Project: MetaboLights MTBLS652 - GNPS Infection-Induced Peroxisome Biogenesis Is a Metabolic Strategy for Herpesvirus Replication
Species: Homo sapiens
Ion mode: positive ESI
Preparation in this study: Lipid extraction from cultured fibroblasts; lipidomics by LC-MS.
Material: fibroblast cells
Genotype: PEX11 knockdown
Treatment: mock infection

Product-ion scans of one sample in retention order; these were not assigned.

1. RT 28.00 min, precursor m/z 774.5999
intense [>50%]: [731.2416]
moderate [15-50%]: [632.3429 504.1872]
faint [<15%]: [510.2646 631.4752 492.2480 633.4191 490.1438 730.5551 630.2123 414.0814 509.3222]

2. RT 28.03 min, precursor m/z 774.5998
intense [>50%]: [731.2839]
moderate [15-50%]: [632.3417 504.1264 510.1834]
faint [<15%]: [633.4152 492.1734 630.3174 490.2225 631.4019 730.6593 524.1346 463.0503 591.5114]

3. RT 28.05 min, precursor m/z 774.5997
intense [>50%]: [731.2050]
moderate [15-50%]: [632.3593 504.1972]
faint [<15%]: [510.1765 633.3636 631.6026 492.2160 414.1073 509.1888 524.2708 630.2693 506.4057 463.1219]

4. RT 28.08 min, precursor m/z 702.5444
intense [>50%]: [364.1019]
moderate [15-50%]: [390.1141 339.1578]
faint [<15%]: [266.1725 684.2651 313.1393 392.1311]

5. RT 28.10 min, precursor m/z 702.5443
intense [>50%]: [364.1033]
moderate [15-50%]: [390.1023 339.1371]
faint [<15%]: [266.1890 684.2800 313.1457 392.1425]

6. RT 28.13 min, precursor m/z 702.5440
intense [>50%]: [364.1008]
moderate [15-50%]: [390.1013 339.1256]
faint [<15%]: [266.1905 684.2705 313.1465 392.1223]

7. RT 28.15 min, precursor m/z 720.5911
intense [>50%]: [482.2029]
moderate [15-50%]: [478.3073 479.2972]
faint [<15%]: [579.2711 578.3828 702.2840 537.0467 464.2798 481.1457 675.2914 510.8378]

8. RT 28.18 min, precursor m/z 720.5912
intense [>50%]: [482.1607]
moderate [15-50%]: [537.0510 478.1261]
faint [<15%]: [578.2227 579.3185 464.1521 578.7359 702.9676 619.3781 537.5572 688.2684 479.1944 602.2335 577.4331 294.1167 480.1487 636.5689 620.1631 594.1623 630.7318 607.3322 656.9151 260.7542]

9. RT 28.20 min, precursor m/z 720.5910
intense [>50%]: [482.2217]
moderate [15-50%]: [478.4275 537.1400 578.6382]
faint [<15%]: [479.3390 464.2295 579.3832 639.5475 702.7261 263.1803 683.8424 656.8235 477.8938 588.6544 505.5873 299.0768 590.8755 591.6993 450.4493]

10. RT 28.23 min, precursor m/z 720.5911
intense [>50%]: [482.3025]
moderate [15-50%]: [578.3307 537.2383 479.0797 478.1121]
faint [<15%]: [702.0558 464.3574 579.3400 440.4489 660.5695 510.3705 531.0572 481.2882 710.8662]

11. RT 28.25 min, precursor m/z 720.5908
intense [>50%]: [482.1858]
faint [<15%]: [703.0614 478.1671 537.2349 464.4592 579.2950 479.4163 217.1832 478.9047 594.4717 481.4103]

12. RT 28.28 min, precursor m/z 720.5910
intense [>50%]: [482.1976]
moderate [15-50%]: [478.1999 579.3005 537.3939]
faint [<15%]: [578.0217 464.2446 480.3003 578.5244 676.1830 600.9836 531.3232]

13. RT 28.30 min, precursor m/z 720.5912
intense [>50%]: [482.1931]
moderate [15-50%]: [537.1916 578.3663 478.2807 464.0880]
faint [<15%]: [579.3693 479.3002 536.6579 682.4241 457.3168 517.3686 611.9376 355.9810 620.1526 573.3709 688.9461 702.4476 514.2349]

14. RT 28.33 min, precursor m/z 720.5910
intense [>50%]: [482.3224]
moderate [15-50%]: [537.3036 464.2964 478.2001]
faint [<15%]: [578.2906 579.3782 664.0254 479.4471]

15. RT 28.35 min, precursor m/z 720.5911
intense [>50%]: [482.2991]
moderate [15-50%]: [537.3304 478.0812]
faint [<15%]: [578.3497 464.4051 579.3578 702.4800 601.4013 701.3896 434.1524 350.2490 580.2010]

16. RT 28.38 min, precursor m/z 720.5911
intense [>50%]: [482.1368]
moderate [15-50%]: [537.2898 478.2764]
faint [<15%]: [578.1690 464.2794 702.7386 579.3148 481.1159 479.2415 480.2396 657.0789 602.4332 450.6802 525.1953 624.8529]

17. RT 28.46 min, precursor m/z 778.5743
intense [>50%]: [392.1328]
moderate [15-50%]: [387.1725]
faint [<15%]: [294.2138 760.2697 418.1202 364.1624]

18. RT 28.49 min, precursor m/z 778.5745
intense [>50%]: [392.1339]
moderate [15-50%]: [387.1403]
faint [<15%]: [294.2086 760.2706 418.1116 364.1188]

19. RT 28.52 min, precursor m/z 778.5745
intense [>50%]: [392.1342]
moderate [15-50%]: [387.1400]
faint [<15%]: [294.2212 760.2576 418.1326]

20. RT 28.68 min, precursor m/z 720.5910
intense [>50%]: [605.3167 579.3346]
moderate [15-50%]: [702.4130 703.0588 482.3273]
faint [<15%]: [512.7229 675.4168 464.2030 536.9496 590.2788 659.7052 598.7151 602.6305 663.4297 528.5488 547.7169 561.0368 673.9642]

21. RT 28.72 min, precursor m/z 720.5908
intense [>50%]: [605.2153 579.4174]
moderate [15-50%]: [702.7642 675.4846]
faint [<15%]: [702.1877 482.1842 674.1007 620.0309 634.5865 563.3719 524.3179 623.4958 577.6244 546.3702 703.2882 531.9534 562.2936 657.3566 637.3736 479.0308 651.4526]

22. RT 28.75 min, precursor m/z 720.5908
intense [>50%]: [605.3757]
moderate [15-50%]: [579.2936 702.6074 703.2100]
faint [<15%]: [482.1758 492.0247 701.4938 639.3160 662.8836 578.4824 598.9504 524.1207 603.0626 638.3789 545.2904 539.3811 673.8285 573.3714 656.5403 592.4537 464.0526 675.2973 562.7025 419.2082]

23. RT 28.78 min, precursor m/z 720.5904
intense [>50%]: [605.2964 579.3838]
moderate [15-50%]: [703.0942]
faint [<15%]: [702.3300 675.2653 683.9585 701.7634 475.9613 577.3312 684.6202 561.8248 482.3340]

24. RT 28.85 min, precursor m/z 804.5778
intense [>50%]: [619.2894]
moderate [15-50%]: [390.0953]
faint [<15%]: [364.1243 418.0853 444.2327 441.1795 786.2780 415.1203 605.2924 392.1277]

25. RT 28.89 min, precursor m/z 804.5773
intense [>50%]: [619.2990]
moderate [15-50%]: [390.1080]
faint [<15%]: [364.1913 444.1948 418.1218 786.3049 441.2325 605.3276 415.1945]

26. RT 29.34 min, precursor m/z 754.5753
intense [>50%]: [613.1981 390.0969 364.0929]
moderate [15-50%]: [391.1576]
faint [<15%]: [392.1891 736.2807 393.1821 365.1158 394.1279 266.2456 416.1610 363.1974 378.1168 292.2180]

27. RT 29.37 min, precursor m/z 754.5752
intense [>50%]: [613.1879 364.0963 390.1118]
moderate [15-50%]: [391.1666 392.1393]
faint [<15%]: [736.1035 393.1844 365.1655 266.2508 394.1288 416.1746 292.1641 378.0551 418.1365 613.7099 362.0812 363.2201 736.6415]

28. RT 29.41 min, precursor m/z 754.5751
intense [>50%]: [613.1963 364.0962 390.1198]
moderate [15-50%]: [391.1676 365.1864 736.2736 392.1705 393.1710]
faint [<15%]: [266.2263 394.1708 416.1322 292.2962 362.2527 418.2466 363.1263]

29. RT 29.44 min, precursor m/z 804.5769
intense [>50%]: [619.3099]
moderate [15-50%]: [392.1116]
faint [<15%]: [446.2018 413.1107 786.4913 294.2095 390.0416 444.1878]

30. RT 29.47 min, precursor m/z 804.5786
intense [>50%]: [619.2665 392.1348]
moderate [15-50%]: [413.0824]
faint [<15%]: [446.1816 294.1459 786.2223 390.1137 418.0725 444.2608]

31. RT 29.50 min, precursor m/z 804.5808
intense [>50%]: [619.2758 392.1255]
moderate [15-50%]: [413.1346]
faint [<15%]: [294.1738 446.1515 786.3293 418.2887]

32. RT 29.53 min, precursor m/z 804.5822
intense [>50%]: [392.1461 619.3026]
moderate [15-50%]: [413.1341]
faint [<15%]: [294.1958 786.2047 446.1522 418.1853 390.1981]

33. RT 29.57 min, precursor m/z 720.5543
intense [>50%]: [579.2821 605.4240]
moderate [15-50%]: [702.6658]
faint [<15%]: [703.3890 711.4754 585.1505 586.5421 674.0179]

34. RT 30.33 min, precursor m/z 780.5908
intense [>50%]: [390.2147]
moderate [15-50%]: [762.0483 391.1943]
faint [<15%]: [364.0716 392.1665 752.6229 388.3808 610.2950 417.3746]

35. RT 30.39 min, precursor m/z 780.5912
intense [>50%]: [390.2233]
moderate [15-50%]: [391.2949 762.4713 364.3167 388.1704 736.4115]
faint [<15%]: [650.3677 292.1685 418.2901 389.6667 389.0833]

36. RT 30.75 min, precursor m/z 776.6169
intense [>50%]: [733.2801]
moderate [15-50%]: [591.2448]
faint [<15%]: [492.9166 659.3707 392.0765 732.4565 658.8671 740.6185 653.8656 581.4510 510.2084 577.1667 613.0834 524.5000 634.6667]

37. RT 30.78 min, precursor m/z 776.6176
intense [>50%]: [733.2471]
faint [<15%]: [635.4223 633.6271 392.2198 505.5307 634.7203 275.2887 524.1320 687.4167 758.7500 591.6667 731.1667]

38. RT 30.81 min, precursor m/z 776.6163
intense [>50%]: [733.2678 605.7389]
moderate [15-50%]: [630.4714 650.7473 465.3335 600.5247 283.2817 643.0565 520.4471]
faint [<15%]: [560.0358 746.2030 496.3825 530.4579 757.6667 524.2063 590.9586 448.1667 648.4167 357.6667 416.2500 463.1667 632.2500 674.5834 635.0834]

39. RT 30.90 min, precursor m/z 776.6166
intense [>50%]: [733.2678 591.2057 492.1518]
moderate [15-50%]: [607.3557 757.8670 740.7015 390.8726 478.2117 506.2876 656.9467 313.1952 465.0435]
faint [<15%]: [357.2043 634.8796 528.6241 718.5834 524.4167 635.8334 732.2500 759.3334 726.6667]

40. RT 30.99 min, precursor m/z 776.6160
intense [>50%]: [733.3142 635.5410 607.2008]
moderate [15-50%]: [488.4563 524.3093 538.3035 758.3755 631.5325 431.1224]
faint [<15%]: [365.1164 746.9579 409.4456 529.5401 492.3333 661.7913 506.4167 519.0000 520.5833 712.8334 464.6667 717.2500 647.4167 633.4167 576.0000 391.0000]

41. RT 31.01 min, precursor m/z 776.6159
intense [>50%]: [733.3716]
moderate [15-50%]: [392.2693 607.4995 536.6522 758.5325 506.5833 591.5102 635.5326 294.3330 759.6660 268.2018]
faint [<15%]: [606.3677 700.0346 477.9680 741.2142 514.5297 612.5467 445.1265 524.4154 746.2500 539.9167 548.4167 734.0000 767.7500 249.1667 492.6667 364.4167 385.1667]

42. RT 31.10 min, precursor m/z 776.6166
intense [>50%]: [591.2645 492.2017]
moderate [15-50%]: [635.4288 607.2823 524.2488 733.5459 633.3732 385.0348 622.2404 632.3658 650.9545 294.2927]
faint [<15%]: [733.0452 477.4427 429.0371 495.7968 589.3690 519.9579 510.1667 464.9167 527.5833 406.3333 248.8333 655.0000 581.4167 392.4167 414.7500]

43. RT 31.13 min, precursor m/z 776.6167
intense [>50%]: [392.1622 492.2131 506.3042 591.2664 758.0693]
moderate [15-50%]: [733.3261 607.4015 311.1605 635.1911 390.1156 462.2378 615.4081 510.1298 465.1305 370.9639 524.2029 428.9430]
faint [<15%]: [647.8806 520.2145 530.1285 661.9464 546.9542 653.4576 366.2500 688.7500 510.9167 728.3334 597.1667]

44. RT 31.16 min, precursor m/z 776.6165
intense [>50%]: [591.1932 392.2431]
moderate [15-50%]: [492.2483 524.4079 759.3663 733.3043 478.3707 591.7026]
faint [<15%]: [384.9225 635.2756 758.5838 766.7866 520.2873 605.4576 526.5275 390.3804 607.4830 414.1377 511.2967 564.2907 677.2987 691.0435 641.2933 664.8373 612.6667 555.5000 370.7500 648.0000]

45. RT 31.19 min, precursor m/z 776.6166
intense [>50%]: [591.4128 733.4034 392.1942]
moderate [15-50%]: [492.2026 758.4826 524.3530 478.4841 607.2404 730.3847]
faint [<15%]: [389.8383 451.9721 538.2898 635.4941 510.0985 292.1129 705.1293 698.0424 566.3716 431.2856 536.7988 659.3669 309.1184 506.2894 385.1667 669.0000 522.6667 387.2500 748.5834]

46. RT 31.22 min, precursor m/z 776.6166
intense [>50%]: [591.3613]
moderate [15-50%]: [392.1994 733.2218 390.1373]
faint [<15%]: [523.9521 607.3276 492.3783 506.1031 634.3845 464.2835 677.4565 758.4527 524.4620 621.2805 716.8053 706.8660 517.2798 740.2142 477.3647 606.3880 297.2086 654.8622 546.9670 759.4534 635.2129 657.9694 355.0331 538.0833]

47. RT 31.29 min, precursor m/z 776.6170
intense [>50%]: [591.3932 733.2293 758.4771 392.1346 635.3031]
moderate [15-50%]: [634.6796 524.2339 492.2862 729.9230 417.1555]
faint [<15%]: [741.2861 668.4471 641.2498 716.4980 562.3690 593.1758 294.2167 296.7980 506.0397 656.2050 465.1222 701.9529 568.2856 688.3040 694.2977 740.2812 538.3796 640.6234]

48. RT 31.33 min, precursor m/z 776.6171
intense [>50%]: [591.2068 732.9826 635.3903 524.2224 758.3419 392.2363]
moderate [15-50%]: [733.6278 492.0138 294.3256 712.6722 642.6534 677.3820 729.9291]
faint [<15%]: [632.4487 280.9531 414.2856 520.1478 368.7021 759.3735 390.2914 685.2797 537.2978 464.9167 418.8717 658.7075 270.2092 428.6667 488.8333]

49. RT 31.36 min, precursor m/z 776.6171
intense [>50%]: [733.1938 591.2212]
moderate [15-50%]: [392.2051 635.3990 758.9789 506.3774 758.1097 492.1329]
faint [<15%]: [538.2385 738.2351 590.7139 713.6171 753.1992 425.9656 647.3796 635.9528 508.1956 607.2839 699.4702 521.9590 508.9475 654.6945 296.7861 730.7917 520.3372 730.0410 665.8895 478.1295]

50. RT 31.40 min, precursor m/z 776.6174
intense [>50%]: [733.3216 635.4293 591.4838 732.8048]
moderate [15-50%]: [492.1881 757.0588 759.0894 758.4182 568.0809 759.7084 590.8773 446.1639 392.2645 524.4464 677.3846 506.2508]
faint [<15%]: [674.6346 387.2176 713.6940 388.2827 634.8321 390.9538 686.8631 338.9597 707.9730 478.3763 509.9682 648.2936]

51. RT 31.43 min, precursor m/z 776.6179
intense [>50%]: [733.3150 591.4403]
moderate [15-50%]: [392.1860 635.4641 524.3729]
faint [<15%]: [758.5071 492.2856 740.2140 362.9220 767.4595 665.1312 491.1136 732.6378 453.0307 759.0397 508.2810 482.8847 730.0926 431.0397 520.4589 477.1202 334.8751]
